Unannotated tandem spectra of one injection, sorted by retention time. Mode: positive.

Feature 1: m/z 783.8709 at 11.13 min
117.0911=4.4
184.0716=6.9
409.2675=7.4
409.7707=3.1
438.2878=4.4
447.2909=4.1
467.3051=7.8
467.8082=5.0
496.3307=6.7
496.8302=2.9
525.3534=7.3
525.8523=3.8
554.3709=5.3
563.3754=3.6
583.3979=3.4
679.4702=4.1
737.4979=4.4
783.8733=100.0

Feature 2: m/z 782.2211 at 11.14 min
186.1254=56.6
389.2482=55.6
409.2663=70.0
409.7674=34.1
438.2895=64.8
438.7906=50.4
447.2918=49.9
467.3095=100.0
467.8028=35.4
496.3260=73.1
496.8365=54.0
525.3496=32.6
525.8556=35.1
554.3679=67.7
554.8795=53.5
621.4235=37.5
737.4999=56.3
780.5136=43.9

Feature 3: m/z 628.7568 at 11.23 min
117.0958=6.5
474.3162=18.9
530.3698=15.0
531.3828=10.7
586.4442=15.2
628.7563=100.0

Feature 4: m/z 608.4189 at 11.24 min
282.3152=6.6
608.4210=100.0

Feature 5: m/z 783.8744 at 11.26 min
351.2202=2.6
380.2480=3.8
389.2493=3.4
409.2645=4.7
409.7683=3.0
438.2841=6.3
447.2963=3.6
467.3077=6.6
467.8121=4.8
496.3303=4.2
505.3348=2.7
525.3494=4.7
554.3627=2.5
554.8737=3.1
612.4060=2.8
679.4531=2.7
737.5025=3.0
783.8734=100.0

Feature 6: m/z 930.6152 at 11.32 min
87.0455=7.4
157.1228=2.5
200.1214=5.0
326.0595=9.3
417.2459=2.6
475.2881=4.1
533.3293=6.7
534.3413=2.8
577.5175=8.5
591.3755=5.6
649.4163=3.8
707.4537=9.2
765.4940=2.9
783.8759=2.6
823.5362=3.3
928.1313=6.8
928.6350=2.8
930.6171=100.0

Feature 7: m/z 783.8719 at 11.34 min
175.1335=2.5
380.2481=2.9
389.2518=3.4
409.2663=5.0
438.2877=5.5
438.7901=3.4
447.2929=3.4
467.3068=6.0
467.8080=2.8
496.3325=7.1
496.8314=3.7
505.3344=2.8
525.3567=4.3
525.8528=4.2
554.3757=4.5
679.4635=3.8
737.5013=3.3
783.8734=100.0

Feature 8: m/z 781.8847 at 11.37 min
380.2497=74.2
389.2499=45.3
409.2683=47.4
438.2911=100.0
438.7932=33.8
447.2911=41.6
467.3121=82.9
467.8102=37.9
496.3296=71.9
496.8335=37.6
525.3511=50.7
525.8494=33.9
554.3758=42.0
554.8746=37.2
583.8975=34.8
621.4189=40.2
679.4637=49.9
737.4996=40.7

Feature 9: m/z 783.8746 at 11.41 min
389.2497=3.8
409.2697=3.6
438.2883=3.4
438.7903=3.2
447.2964=3.2
467.3120=6.6
467.8077=4.4
496.3294=4.5
496.8328=3.9
505.3354=2.7
525.3511=4.5
554.3732=4.1
554.8743=2.9
583.3959=2.7
583.8978=3.0
621.4201=3.0
737.4982=3.3
783.8727=100.0

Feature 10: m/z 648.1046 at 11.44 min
438.2959=4.2
648.1055=100.0

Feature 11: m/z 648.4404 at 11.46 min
417.2522=7.0
438.2824=8.9
467.3024=5.3
632.4328=7.2
632.7530=5.5
648.4396=100.0

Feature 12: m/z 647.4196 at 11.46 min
371.2448=7.1
475.2879=7.1
632.4236=7.6
647.4249=100.0

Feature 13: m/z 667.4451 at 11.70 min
87.0460=6.3
423.2544=3.9
452.2817=6.4
475.2952=6.4
476.2965=4.3
505.3337=3.7
510.3358=3.8
510.5678=5.0
511.5685=4.2
651.4420=7.0
667.4490=100.0

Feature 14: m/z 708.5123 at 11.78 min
439.2020=7.7
440.2078=2.8
495.2672=58.2
496.2706=20.3
497.2713=3.6
551.3287=86.4
552.3344=30.7
553.3351=6.2
607.3906=100.0
608.3959=43.2
609.3936=8.1
663.4531=87.2
664.4588=40.9
665.4641=8.9
705.7966=2.3
708.5147=4.0

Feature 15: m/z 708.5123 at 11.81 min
439.2069=9.6
495.2674=70.9
496.2701=23.2
497.2720=3.7
551.3295=96.7
552.3322=35.9
553.3350=6.7
607.3915=100.0
608.3968=44.7
609.4009=7.4
663.4550=94.7
664.4581=46.1
665.4580=9.9
708.5119=5.5

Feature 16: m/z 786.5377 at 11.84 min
122.0934=2.6
123.0916=14.7
124.0870=100.0
125.0853=18.7
495.2674=7.1
496.2590=2.7
551.3284=11.1
552.3369=5.7
607.3904=15.5
608.3928=7.4
663.4540=13.5
664.4577=7.1
665.4573=3.1
783.5381=9.5
783.7767=4.0
783.8734=18.0
784.2056=10.5
784.5450=4.7

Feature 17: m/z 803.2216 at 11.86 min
157.1040=2.5
273.1855=2.6
342.2267=2.8
380.2535=2.5
389.2576=3.2
409.2664=3.5
438.2870=8.6
447.2951=3.7
467.3134=3.6
467.8130=4.3
496.3288=6.4
505.3359=2.7
525.3471=5.0
525.8455=3.0
554.3719=3.0
612.9156=3.4
737.5027=2.6
803.2203=100.0

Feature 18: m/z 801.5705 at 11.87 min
117.0897=67.9
380.2517=53.3
389.2476=51.9
409.2657=62.7
438.2912=74.6
438.7857=58.2
447.2960=58.5
467.3138=100.0
467.8029=50.2
496.3263=82.6
525.3527=72.8
554.3773=66.2
554.8741=82.2
555.3828=41.5
612.4103=64.8
679.4644=64.5
737.4944=55.4
799.4829=58.2

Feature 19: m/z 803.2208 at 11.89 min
117.0927=2.3
186.1274=2.3
409.2680=5.2
447.2996=2.6
467.3076=6.8
467.8090=4.1
468.3145=2.9
496.3320=3.3
496.8314=2.8
525.3541=3.3
554.3677=3.8
554.8744=4.4
612.4109=2.5
612.9118=2.3
679.4527=3.4
737.5103=2.6
795.5416=2.9
803.2198=100.0

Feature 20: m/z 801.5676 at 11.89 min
117.0889=44.3
175.1342=38.6
380.2434=48.9
380.7585=37.3
409.2673=78.7
438.2926=95.4
467.3111=100.0
467.8120=81.6
496.3268=69.5
496.8324=56.0
505.3338=45.4
525.3525=88.9
554.3759=37.3
583.3937=57.3
612.9216=43.5
737.4954=47.0
795.5441=48.7
796.5497=34.1

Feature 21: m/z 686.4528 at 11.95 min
417.2493=3.3
568.3835=3.4
591.3735=3.5
649.4122=3.5
670.7806=3.4
671.1077=6.2
671.4508=5.5
686.4531=100.0

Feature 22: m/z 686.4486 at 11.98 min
467.2908=6.8
510.3247=11.5
533.3274=7.7
615.4952=31.0
616.4902=13.7
671.1117=11.3
683.4285=10.0
686.4476=100.0

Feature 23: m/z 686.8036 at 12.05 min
380.2426=6.2
409.2676=6.0
615.5001=7.5
616.5053=7.2
683.4352=6.1
684.4547=10.0
686.7994=100.0

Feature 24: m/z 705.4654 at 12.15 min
417.2455=5.5
510.3193=5.0
641.5084=17.1
690.4713=6.6
690.7985=6.0
702.9707=6.5
703.2159=14.7
703.4833=7.9
705.4678=100.0

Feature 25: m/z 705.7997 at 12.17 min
417.2462=6.8
423.2676=9.7
607.3900=6.6
641.5182=15.5
642.5182=9.8
649.4149=9.4
690.1304=5.8
690.4637=6.7
702.9703=14.3
703.2214=18.7
703.4667=7.5
703.7260=4.8
705.8007=100.0

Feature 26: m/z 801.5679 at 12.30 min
186.1239=72.9
351.2323=65.1
380.2453=65.1
380.7442=38.0
389.2610=63.0
409.2672=52.4
438.2865=56.8
438.7935=50.7
447.2977=39.4
467.3101=96.2
467.8036=41.1
496.3324=54.1
525.3518=100.0
525.8530=40.4
554.3681=55.5
583.3904=40.4
621.4252=45.2
799.4728=59.9

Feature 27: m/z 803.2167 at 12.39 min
186.1228=2.7
273.1891=2.5
351.2216=5.7
380.2462=2.8
389.2536=2.6
409.2666=6.0
409.7633=3.5
437.2775=2.9
438.2917=6.2
467.3059=5.8
467.8073=3.4
496.3329=3.5
496.8310=2.7
554.3674=4.6
554.8785=3.2
583.3940=3.7
799.4870=2.6
803.2219=100.0

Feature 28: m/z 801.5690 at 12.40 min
380.2481=64.3
438.2939=48.6
467.3128=62.0
467.8133=67.0
496.3322=50.3
525.8421=51.4
554.3746=53.6
737.4954=50.8
795.5376=68.7
798.2878=59.2
798.5283=84.9
799.4739=100.0

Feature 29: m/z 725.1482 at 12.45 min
452.2767=5.3
510.3284=6.2
591.3677=5.6
649.4186=5.5
685.4427=10.9
709.4697=5.6
725.1499=100.0

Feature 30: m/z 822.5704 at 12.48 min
351.2283=4.0
409.2734=5.9
409.7667=4.5
438.2852=5.5
438.7963=4.7
467.3126=3.9
505.3330=4.4
525.3399=5.8
612.9188=6.4
820.2956=5.9
822.5668=100.0

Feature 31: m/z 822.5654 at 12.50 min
117.0921=4.8
175.1331=4.8
273.1869=3.2
400.2602=4.0
409.2682=3.9
438.2888=6.0
467.3141=3.8
467.8075=3.8
496.3267=6.5
496.8319=4.3
505.3419=3.5
525.3551=3.5
554.3703=3.9
583.8914=3.5
612.9351=3.2
803.2152=4.7
820.2983=3.7
822.5683=100.0

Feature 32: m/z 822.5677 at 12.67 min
175.1315=2.4
186.1245=2.3
313.2013=2.5
380.2460=2.7
409.2626=5.6
438.2931=3.3
438.7919=2.7
447.2947=2.7
467.3144=2.9
467.8119=2.8
496.3277=6.7
496.8313=3.3
505.3257=2.7
554.3762=2.8
554.8696=4.8
583.3979=2.8
612.4223=2.9
822.5665=100.0

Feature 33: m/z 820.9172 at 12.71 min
117.0929=85.2
371.2448=58.2
380.2505=62.7
389.2552=85.2
409.2692=94.9
438.2883=89.8
438.7953=50.5
447.2961=78.1
467.3030=82.1
467.8153=65.8
496.3281=100.0
496.8396=65.8
525.3491=76.5
583.3937=91.3
583.8880=58.2
641.4297=51.0
679.4585=97.9
795.5284=94.9

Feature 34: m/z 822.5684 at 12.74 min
117.0871=1.6
380.2489=2.0
389.2554=2.2
409.2633=4.2
438.2908=4.0
447.2992=2.3
467.3101=6.3
467.8133=3.3
496.3312=5.5
496.8318=2.7
525.3514=1.9
554.3694=2.7
583.3949=2.5
612.4152=1.9
612.9208=3.1
641.4348=2.1
737.5046=2.4
822.5673=100.0

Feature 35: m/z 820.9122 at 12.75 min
351.2306=39.9
409.2657=100.0
438.2868=40.3
467.3128=52.9
467.8065=37.2
496.3271=90.8
496.8383=59.7
497.3300=38.6
525.3474=49.5
525.8547=47.1
554.3697=56.6
554.8760=66.2
583.3975=50.5
612.4142=53.9
641.4343=42.7
641.9371=64.5
679.4580=40.3
737.5052=48.8

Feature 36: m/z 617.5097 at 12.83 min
393.9854=19.9
413.9805=21.1
455.9920=33.9
476.0038=23.3
477.9859=28.5
540.0058=100.0
558.0179=46.2
617.5047=86.5

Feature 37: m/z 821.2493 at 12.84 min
389.2510=38.2
409.2702=41.6
438.2929=73.3
438.7857=26.7
467.3110=100.0
496.3320=45.1
496.8335=33.1
505.3415=35.4
525.3574=64.4
525.8651=56.1
554.3738=54.5
554.8696=28.3
583.3904=38.8
612.4139=41.8
670.4501=28.7
737.5064=30.6
795.5400=33.1
796.5579=30.1

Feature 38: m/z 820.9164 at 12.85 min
380.2438=37.6
409.2657=82.3
409.7690=33.4
438.2882=82.3
438.7930=50.3
447.2911=45.8
467.3124=100.0
496.3349=72.4
525.3505=70.7
525.8541=32.6
554.8675=81.0
563.3802=34.5
583.3925=77.3
583.8935=35.4
612.4158=67.1
641.4313=37.8
641.9391=32.3
679.4576=42.0

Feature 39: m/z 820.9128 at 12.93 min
248.1606=36.8
380.2489=76.9
389.2497=51.6
409.2672=51.6
438.2852=41.7
438.7892=57.9
447.3058=35.1
467.3098=100.0
467.8137=44.2
496.3304=90.5
496.8371=49.1
505.3332=31.9
525.3557=96.1
554.3713=40.7
554.8725=67.7
583.3928=57.9
641.4379=51.6
737.5045=31.9

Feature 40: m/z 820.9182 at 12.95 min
273.1839=44.1
331.2100=35.3
380.2538=44.8
409.2695=63.7
438.2886=77.0
438.8001=38.6
467.3146=66.8
467.8120=42.4
496.3414=68.5
496.8176=33.9
505.3435=35.9
525.3556=100.0
526.3574=42.0
554.3680=37.6
554.8796=40.0
583.3877=33.2
641.9442=52.9
737.4972=37.3

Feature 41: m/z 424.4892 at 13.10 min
365.1053=10.4
424.4897=100.0

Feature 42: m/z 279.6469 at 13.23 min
86.0955=11.3
112.9900=10.3
125.0002=82.7
136.9317=20.7
154.9451=12.8
172.9522=18.1
174.9004=12.2
180.9561=17.6
181.0238=14.1
184.0730=100.0
192.9106=11.3
198.9670=9.9
208.8836=12.4
210.9203=19.2
216.9770=24.7
228.9341=12.2
240.0992=23.9
240.2702=9.7

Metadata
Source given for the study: food metagenome
Acquired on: maXis
Sample: setting: food; material: ribeye; method: C18 RP-UHPLC, positive mode, Bruker maXis Impact; extract: ethanol; food type: Beef_steaks_and_meat_raw
Study: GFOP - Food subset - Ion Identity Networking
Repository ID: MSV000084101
